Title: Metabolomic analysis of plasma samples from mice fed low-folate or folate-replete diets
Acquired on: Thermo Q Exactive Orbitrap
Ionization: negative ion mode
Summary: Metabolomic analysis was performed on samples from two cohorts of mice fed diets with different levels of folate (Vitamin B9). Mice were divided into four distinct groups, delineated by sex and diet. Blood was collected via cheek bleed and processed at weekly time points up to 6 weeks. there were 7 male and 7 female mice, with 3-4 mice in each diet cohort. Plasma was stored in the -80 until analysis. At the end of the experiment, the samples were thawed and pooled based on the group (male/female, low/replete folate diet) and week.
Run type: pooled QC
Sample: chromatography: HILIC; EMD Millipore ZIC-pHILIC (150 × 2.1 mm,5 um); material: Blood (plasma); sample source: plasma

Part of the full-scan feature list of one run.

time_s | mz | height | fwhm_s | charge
131 | 407.281 | 3.5e6 | 6 | 1
131 | 214.145 | 2.7e6 | 5 | 1
131 | 309.102 | 2.4e6 | 6 | 1
131 | 153.020 | 2.3e6 | 6 | 1
131 | 257.176 | 1.7e6 | 5 | 1
131 | 412.118 | 1.2e6 | 6 | 1
131 | 241.145 | 1.2e6 | 6 | 1
131 | 281.176 | 1.1e6 | 6 | -
131 | 242.140 | 1.1e6 | 6 | 1
131 | 255.161 | 7.7e5 | 6 | 1
131 | 269.176 | 7.7e5 | 6 | -
131 | 267.161 | 7.0e5 | 6 | 1
131 | 443.157 | 6.5e5 | 3 | -
131 | 267.124 | 6.3e5 | 5 | -
131 | 185.028 | 5.1e5 | 12 | -
131 | 321.138 | 4.9e5 | 13 | -
132 | 216.088 | 6.5e6 | 7 | 1
132 | 170.046 | 2.8e6 | 7 | 1
132 | 128.036 | 1.9e6 | 8 | -
134 | 206.083 | 2.0e6 | 15 | 1
134 | 295.130 | 5.1e5 | 15 | 1
138 | 166.055 | 2.9e6 | 16 | -
141 | 222.027 | 8.8e5 | 32 | -
148 | 172.992 | 3.5e7 | 9 | 1
153 | 91.022 | 1.3e6 | 15 | -
159 | 131.072 | 5.7e5 | 22 | 1
160 | 192.067 | 2.3e6 | 28 | 1
160 | 249.023 | 5.2e5 | 12 | 1
162 | 253.018 | 5.3e5 | 11 | 1
166 | 94.981 | 3.4e6 | 54 | -
166 | 202.072 | 8.6e5 | 33 | 1
167 | 158.083 | 4.7e5 | 33 | -
168 | 94.981 | 3.3e6 | 10 | -
169 | 115.040 | 2.6e6 | 15 | 1
173 | 188.987 | 5.3e6 | 8 | 1
174 | 101.061 | 1.0e6 | 23 | 1
177 | 246.992 | 8.1e5 | 10 | 1
180 | 125.036 | 5.3e5 | 13 | 1
183 | 178.051 | 1.0e6 | 18 | 1
183 | 190.055 | 8.1e5 | 23 | 1
185 | 121.030 | 3.0e6 | 13 | 1
185 | 217.018 | 1.1e6 | 10 | 1
189 | 245.093 | 6.2e5 | 18 | 1
192 | 166.055 | 3.2e6 | 24 | -
192 | 203.998 | 9.2e5 | 10 | 1
193 | 186.114 | 4.4e6 | 29 | 1
193 | 117.056 | 1.5e6 | 18 | 1
203 | 188.003 | 9.4e5 | 10 | 1
206 | 202.051 | 2.4e6 | 13 | 1
208 | 124.992 | 2.0e6 | 10 | 1
209 | 94.981 | 3.4e6 | 30 | -
214 | 183.067 | 6.1e5 | 12 | 1
215 | 87.045 | 7.5e5 | 22 | 1
222 | 137.036 | 5.0e5 | 18 | -
226 | 172.098 | 6.1e5 | 6 | -
231 | 172.098 | 1.1e6 | 5 | -
232 | 166.055 | 3.2e6 | 32 | -
234 | 279.996 | 2.0e6 | 13 | 1
237 | 261.044 | 6.8e5 | 20 | -
240 | 166.055 | 3.3e6 | 11 | -
241 | 204.067 | 2.8e6 | 15 | 1
242 | 172.098 | 1.5e6 | 12 | -
244 | 212.003 | 5.6e7 | 14 | 1
244 | 94.981 | 3.8e6 | 39 | -
244 | 446.995 | 8.6e5 | 9 | 1
245 | 79.957 | 5.3e5 | 17 | -
250 | 179.035 | 1.6e6 | 17 | 1
251 | 172.098 | 1.7e6 | 8 | 1
254 | 222.078 | 5.4e5 | 25 | 1
258 | 103.040 | 3.1e6 | 18 | 1
258 | 146.909 | 1.3e6 | 8 | 1
258 | 91.022 | 5.3e5 | 11 | -
263 | 87.009 | 3.8e6 | 8 | 1
264 | 94.981 | 3.6e6 | 11 | -
266 | 87.009 | 4.8e6 | 10 | 1
279 | 166.055 | 3.3e6 | 37 | -
279 | 128.036 | 2.2e6 | 19 | 1
279 | 112.052 | 8.2e5 | 7 | 1
279 | 110.976 | 5.3e5 | 12 | -
281 | 94.981 | 3.7e6 | 17 | -
281 | 218.104 | 2.0e6 | 30 | 1
287 | 164.072 | 1.9e6 | 5 | -
291 | 166.018 | 8.0e5 | 5 | -
293 | 94.981 | 3.6e6 | 8 | -
296 | 123.902 | 4.8e5 | 64 | -
298 | 91.022 | 5.3e5 | 11 | -
300 | 164.072 | 1.2e7 | 9 | 1
300 | 338.038 | 5.6e5 | 33 | 1
300 | 408.142 | 5.6e5 | 15 | 1
301 | 111.020 | 9.0e5 | 19 | 1
301 | 82.954 | 6.9e5 | 12 | -
302 | 147.045 | 6.4e5 | 14 | 1
302 | 243.063 | 4.7e5 | 17 | 1
303 | 174.099 | 5.6e6 | 19 | -
303 | 165.075 | 1.2e6 | 9 | 1
306 | 166.018 | 3.9e6 | 19 | 1
307 | 245.078 | 5.4e5 | 18 | -
308 | 181.051 | 3.3e6 | 18 | 1
310 | 166.055 | 3.3e6 | 31 | -
311 | 94.981 | 3.7e6 | 17 | -
315 | 196.029 | 1.2e6 | 18 | 1
317 | 166.055 | 3.5e6 | 7 | -
320 | 91.040 | 6.3e5 | 13 | 1
322 | 103.040 | 2.4e6 | 21 | -
322 | 172.958 | 1.1e6 | 45 | -
322 | 154.948 | 5.7e5 | 46 | -
328 | 89.025 | 2.2e6 | 5 | -
328 | 91.022 | 5.2e5 | 61 | -
329 | 137.105 | 7.7e5 | 5 | -
334 | 170.997 | 5.8e5 | 94 | -
334 | 139.007 | 5.4e5 | 44 | -
334 | 134.865 | 5.2e5 | 53 | -
335 | 94.981 | 3.9e6 | 9 | -
335 | 132.868 | 7.4e5 | 51 | -
336 | 137.105 | 3.3e6 | 7 | -
336 | 223.799 | 7.0e5 | 30 | -
338 | 214.833 | 6.5e5 | 87 | -
339 | 89.021 | 1.2e6 | 8 | -
339 | 89.046 | 5.0e5 | 9 | -
340 | 212.835 | 5.4e5 | 88 | -
341 | 137.105 | 4.2e6 | 12 | -
341 | 348.953 | 7.0e5 | 15 | 1
342 | 89.024 | 2.6e8 | 9 | -
342 | 130.087 | 2.6e7 | 16 | 1
342 | 94.981 | 3.7e6 | 9 | -
342 | 288.986 | 2.2e6 | 17 | -
342 | 269.979 | 1.4e6 | 19 | -
342 | 193.072 | 1.3e6 | 15 | 1
342 | 192.998 | 8.5e5 | 19 | -
342 | 123.902 | 7.3e5 | 59 | -
342 | 287.990 | 5.5e5 | 19 | -
342 | 366.964 | 5.2e5 | 19 | 1
343 | 270.976 | 5.6e6 | 19 | -
343 | 114.936 | 7.1e5 | 329 | -
343 | 221.801 | 5.1e5 | 44 | -
345 | 115.020 | 1.2e6 | 16 | -
345 | 89.047 | 1.1e6 | 15 | -
345 | 89.002 | 1.0e6 | 6 | -
345 | 271.975 | 5.6e5 | 19 | 1
346 | 196.867 | 6.9e5 | 214 | -
347 | 89.024 | 2.8e8 | 9 | 1
347 | 187.042 | 8.5e7 | 16 | 1
347 | 186.046 | 2.1e7 | 15 | 1
347 | 221.013 | 1.7e6 | 19 | -
348 | 166.055 | 3.9e6 | 41 | -
349 | 87.009 | 7.6e5 | 17 | -
350 | 201.058 | 5.6e5 | 15 | -
352 | 89.024 | 2.4e8 | 7 | 1
352 | 103.040 | 1.7e6 | 8 | 1
353 | 90.028 | 9.0e6 | 7 | -
353 | 94.981 | 3.9e6 | 74 | -
356 | 103.040 | 1.9e6 | 8 | -
361 | 137.105 | 2.0e6 | 6 | -
362 | 194.869 | 7.1e5 | 218 | -
364 | 166.055 | 3.5e6 | 11 | -
368 | 137.105 | 3.9e6 | 8 | -
371 | 267.074 | 7.0e6 | 16 | 1
371 | 135.031 | 1.5e6 | 15 | 1
374 | 91.022 | 5.2e5 | 28 | -
376 | 196.073 | 1.1e6 | 15 | 1
378 | 148.044 | 3.0e6 | 7 | -
380 | 119.035 | 5.2e5 | 14 | 1
381 | 111.020 | 9.9e5 | 5 | 1
382 | 166.055 | 3.0e6 | 5 | -
382 | 302.001 | 1.2e6 | 19 | -
383 | 128.036 | 1.8e7 | 15 | 1
383 | 148.044 | 3.7e6 | 9 | 1
383 | 154.058 | 1.7e6 | 14 | -
383 | 155.010 | 1.2e6 | 13 | 1
383 | 354.108 | 6.0e5 | 13 | 1
383 | 134.049 | 5.6e5 | 8 | -
384 | 111.020 | 1.0e6 | 8 | 1
384 | 116.051 | 7.9e5 | 15 | 1
384 | 139.052 | 5.3e5 | 15 | 1
385 | 203.083 | 2.7e7 | 15 | 1
385 | 377.049 | 2.0e6 | 18 | 1
387 | 89.025 | 3.6e6 | 8 | -
387 | 429.155 | 1.2e6 | 15 | 1
387 | 414.171 | 8.4e5 | 18 | -
388 | 225.065 | 1.0e6 | 24 | 1
391 | 166.055 | 3.2e6 | 9 | -
398 | 163.062 | 1.0e6 | 4 | -
400 | 89.025 | 2.8e6 | 50 | -
400 | 187.073 | 1.2e6 | 15 | 1
400 | 139.007 | 6.1e5 | 97 | -
402 | 146.046 | 6.9e5 | 6 | -
403 | 166.055 | 3.6e6 | 22 | -
403 | 91.022 | 5.3e5 | 7 | -
406 | 137.036 | 1.4e6 | 5 | -
408 | 146.046 | 1.0e6 | 12 | 1
408 | 203.835 | 6.1e5 | 112 | -
409 | 327.130 | 1.8e6 | 12 | 1
410 | 124.992 | 2.5e7 | 12 | 1
410 | 163.062 | 2.0e7 | 9 | 1
410 | 137.036 | 2.7e6 | 5 | -
410 | 223.028 | 6.5e5 | 19 | 1
410 | 185.043 | 5.5e5 | 14 | -
411 | 119.035 | 2.3e6 | 14 | 1
414 | 189.041 | 1.7e6 | 13 | 1
416 | 153.031 | 5.1e5 | 14 | 1
416 | 91.022 | 4.9e5 | 17 | -
417 | 243.063 | 5.8e6 | 14 | 1
418 | 146.083 | 4.8e5 | 14 | 1
424 | 172.958 | 2.6e6 | 26 | -
424 | 154.948 | 1.3e6 | 25 | -
424 | 232.925 | 4.9e5 | 83 | -
426 | 170.997 | 6.2e5 | 136 | -
427 | 123.902 | 7.5e5 | 64 | -
427 | 205.833 | 7.2e5 | 112 | -
428 | 199.038 | 6.2e5 | 14 | 1
429 | 259.130 | 8.9e5 | 19 | 1
431 | 166.055 | 3.7e6 | 18 | -
433 | 116.072 | 1.6e7 | 9 | 1
433 | 94.981 | 3.9e6 | 7 | -
433 | 122.086 | 1.3e6 | 13 | -
433 | 134.865 | 6.1e5 | 86 | -
434 | 132.868 | 8.3e5 | 88 | -
435 | 151.026 | 8.1e6 | 14 | 1
436 | 123.902 | 8.2e5 | 7 | -
436 | 129.020 | 6.2e5 | 19 | 1
436 | 191.020 | 5.5e5 | 17 | 1
440 | 94.981 | 3.8e6 | 8 | -
443 | 282.085 | 6.4e5 | 14 | 1
443 | 173.057 | 5.9e5 | 14 | -
446 | 152.996 | 2.4e6 | 8 | 1
446 | 187.098 | 5.9e5 | 19 | 1
449 | 114.056 | 5.9e6 | 12 | 1
449 | 120.070 | 1.3e6 | 12 | -
450 | 94.981 | 4.0e6 | 7 | -
455 | 187.109 | 5.0e5 | 13 | 1
456 | 94.981 | 3.9e6 | 17 | -
456 | 123.902 | 9.2e5 | 20 | -
456 | 91.022 | 5.5e5 | 53 | -
461 | 179.057 | 5.9e5 | 18 | 1
462 | 180.067 | 1.6e7 | 13 | 1
462 | 354.033 | 2.2e6 | 14 | 1
462 | 383.123 | 1.6e6 | 12 | 1
462 | 202.049 | 9.2e5 | 18 | 1
462 | 364.060 | 7.0e5 | 13 | 1
463 | 190.094 | 4.6e6 | 13 | -
463 | 393.150 | 8.7e5 | 12 | 1
463 | 391.155 | 7.3e5 | 15 | 1
465 | 123.902 | 9.5e5 | 9 | -
467 | 105.019 | 6.5e5 | 14 | -
467 | 149.046 | 6.3e5 | 18 | 1
471 | 166.055 | 2.9e6 | 5 | -
475 | 166.055 | 3.1e6 | 23 | -
476 | 94.981 | 4.1e6 | 12 | -
481 | 277.087 | 8.0e5 | 12 | 1
485 | 94.981 | 4.1e6 | 14 | -
485 | 173.093 | 9.9e5 | 6 | -
485 | 361.008 | 7.0e5 | 14 | 1
485 | 367.106 | 5.6e5 | 11 | 1
490 | 173.093 | 1.2e6 | 8 | 1
491 | 164.039 | 5.2e5 | 5 | -
494 | 164.039 | 8.4e5 | 8 | -
499 | 94.981 | 3.9e6 | 5 | -
499 | 89.025 | 9.6e5 | 7 | -
500 | 335.050 | 1.1e7 | 8 | 1
500 | 189.003 | 6.2e5 | 11 | 1
501 | 167.021 | 3.1e7 | 12 | 1
501 | 245.115 | 5.1e5 | 11 | 1
504 | 245.043 | 1.0e6 | 9 | 1
504 | 169.850 | 5.8e5 | 8 | -
505 | 78.919 | 9.8e5 | 5 | -
505 | 222.765 | 7.6e5 | 9 | -
505 | 224.763 | 6.0e5 | 9 | -
506 | 132.868 | 1.0e6 | 4 | -
506 | 165.041 | 8.7e5 | 11 | 1
506 | 239.004 | 6.6e5 | 13 | -
506 | 270.946 | 6.6e5 | 13 | 1
507 | 135.030 | 1.2e7 | 13 | 1
507 | 123.902 | 1.3e6 | 15 | -
507 | 323.080 | 6.8e5 | 11 | 1
507 | 125.900 | 4.9e5 | 11 | -
508 | 134.866 | 2.4e6 | 4 | -
508 | 178.816 | 1.8e6 | 11 | -
508 | 176.818 | 9.9e5 | 11 | -
508 | 279.053 | 9.8e5 | 7 | 1
508 | 260.731 | 8.4e5 | 8 | -
508 | 180.813 | 8.1e5 | 11 | -
508 | 258.733 | 7.6e5 | 8 | -
508 | 213.784 | 6.0e5 | 7 | -
508 | 262.728 | 5.4e5 | 8 | 1
510 | 80.917 | 1.7e6 | 8 | -
510 | 169.834 | 1.7e6 | 6 | -
510 | 168.837 | 9.6e5 | 6 | -
511 | 214.784 | 1.4e6 | 11 | -
511 | 195.811 | 1.4e6 | 5 | -
511 | 216.781 | 1.3e6 | 11 | -
511 | 212.786 | 7.1e5 | 11 | -
511 | 218.779 | 6.0e5 | 11 | -
512 | 171.832 | 8.5e5 | 11 | -
513 | 226.997 | 2.3e6 | 9 | 1
513 | 80.917 | 2.0e6 | 6 | -
513 | 78.919 | 1.8e6 | 11 | -
513 | 157.037 | 1.7e6 | 15 | 1
513 | 167.837 | 1.3e6 | 13 | -
513 | 254.882 | 9.3e5 | 9 | -
513 | 252.884 | 8.0e5 | 11 | -
514 | 134.866 | 5.8e6 | 8 | -
514 | 132.868 | 5.1e6 | 16 | -
514 | 172.831 | 2.3e6 | 11 | -
514 | 168.837 | 2.2e6 | 14 | -
514 | 136.863 | 1.8e6 | 27 | -
515 | 258.982 | 1.1e6 | 7 | 1
517 | 92.928 | 9.1e5 | 6 | -
517 | 650.142 | 7.0e5 | 16 | 1
517 | 312.909 | 6.5e5 | 8 | 1
517 | 330.920 | 5.4e5 | 9 | 1
518 | 208.935 | 3.0e6 | 11 | -
518 | 210.932 | 1.3e6 | 11 | -
518 | 134.895 | 5.1e5 | 9 | -
519 | 197.808 | 1.9e6 | 5 | -
519 | 128.892 | 1.9e6 | 5 | -
519 | 286.912 | 1.4e6 | 12 | -
519 | 195.811 | 1.4e6 | 5 | -
519 | 232.925 | 1.4e6 | 13 | -
519 | 160.842 | 1.2e6 | 5 | -
519 | 162.839 | 1.2e6 | 5 | -
519 | 199.805 | 8.9e5 | 4 | -
519 | 288.909 | 6.5e5 | 12 | -
520 | 361.008 | 2.1e6 | 9 | 1
520 | 198.089 | 5.1e5 | 12 | -
520 | 360.012 | 5.0e5 | 12 | -
522 | 319.007 | 6.6e6 | 10 | 1
522 | 283.030 | 4.5e6 | 9 | 1
522 | 89.024 | 2.4e6 | 7 | -
522 | 246.058 | 1.5e6 | 16 | 1
522 | 282.034 | 1.1e6 | 10 | -
522 | 471.079 | 7.8e5 | 9 | 1
524 | 130.889 | 2.7e6 | 9 | 1
524 | 128.892 | 2.4e6 | 5 | 1
524 | 318.011 | 1.7e6 | 9 | -
524 | 96.970 | 1.6e6 | 15 | -
524 | 92.928 | 1.4e6 | 12 | -
524 | 94.925 | 9.7e5 | 15 | -
524 | 196.065 | 6.3e5 | 17 | -
524 | 250.094 | 5.8e5 | 9 | -
525 | 280.104 | 9.8e5 | 8 | 1
525 | 113.024 | 8.3e5 | 7 | -
525 | 98.967 | 6.4e5 | 14 | -
525 | 507.056 | 6.1e5 | 9 | 1
526 | 128.035 | 6.5e5 | 12 | 1
526 | 129.020 | 5.0e5 | 13 | -
527 | 215.033 | 1.3e8 | 12 | 1
529 | 132.868 | 5.1e6 | 7 | -
529 | 170.834 | 3.9e6 | 9 | -
529 | 168.837 | 2.4e6 | 6 | -
529 | 174.829 | 8.8e5 | 9 | -
529 | 215.042 | 4.8e5 | 16 | -
531 | 113.025 | 1.8e6 | 6 | -
532 | 71.014 | 7.1e5 | 8 | -
533 | 292.073 | 6.2e5 | 12 | -
534 | 118.051 | 4.1e6 | 5 | 1
534 | 323.080 | 6.0e5 | 14 | 1
535 | 242.080 | 1.1e6 | 13 | 1
535 | 318.096 | 8.5e5 | 10 | -
535 | 123.062 | 5.9e5 | 10 | -
536 | 367.106 | 3.4e7 | 31 | 1
536 | 366.110 | 8.5e6 | 30 | -
536 | 130.062 | 2.0e6 | 6 | -
536 | 171.007 | 1.8e6 | 10 | 1
536 | 298.115 | 9.7e5 | 10 | 1
536 | 256.096 | 7.1e5 | 10 | 1
536 | 387.166 | 5.2e5 | 9 | 1
538 | 88.040 | 5.3e6 | 6 | -
539 | 383.101 | 3.2e6 | 9 | 1
539 | 382.105 | 7.7e5 | 9 | -
540 | 154.062 | 1.6e7 | 15 | 1
540 | 195.051 | 1.3e7 | 10 | 1
540 | 163.074 | 6.2e6 | 15 | -
540 | 310.126 | 1.0e6 | 10 | 1
540 | 283.114 | 6.1e5 | 8 | 1
541 | 353.090 | 9.8e5 | 10 | 1
541 | 130.051 | 9.1e5 | 12 | 1
542 | 165.041 | 2.4e6 | 12 | 1
542 | 143.035 | 8.2e5 | 16 | -
544 | 123.902 | 1.2e6 | 8 | -
546 | 89.025 | 3.6e6 | 23 | 1
546 | 85.030 | 9.8e5 | 17 | 1
547 | 166.055 | 1.9e6 | 48 | -
548 | 197.808 | 7.9e5 | 8 | -
549 | 113.025 | 4.5e6 | 22 | 1
549 | 170.834 | 3.4e6 | 10 | 1
549 | 168.837 | 2.2e6 | 10 | -
549 | 293.010 | 1.3e6 | 18 | 1
549 | 85.030 | 1.1e6 | 8 | 1
549 | 143.035 | 1.1e6 | 9 | 1
549 | 359.120 | 9.0e5 | 12 | 1
549 | 174.829 | 7.3e5 | 10 | -
549 | 195.811 | 6.2e5 | 8 | -
549 | 95.014 | 6.0e5 | 16 | 1
550 | 179.056 | 3.6e6 | 16 | 1
550 | 161.046 | 2.1e6 | 22 | 1
550 | 101.024 | 1.8e6 | 20 | 1
550 | 71.014 | 1.7e6 | 15 | 1
551 | 547.169 | 5.0e6 | 18 | 1
551 | 94.981 | 4.6e6 | 71 | -
551 | 546.173 | 1.2e6 | 20 | -
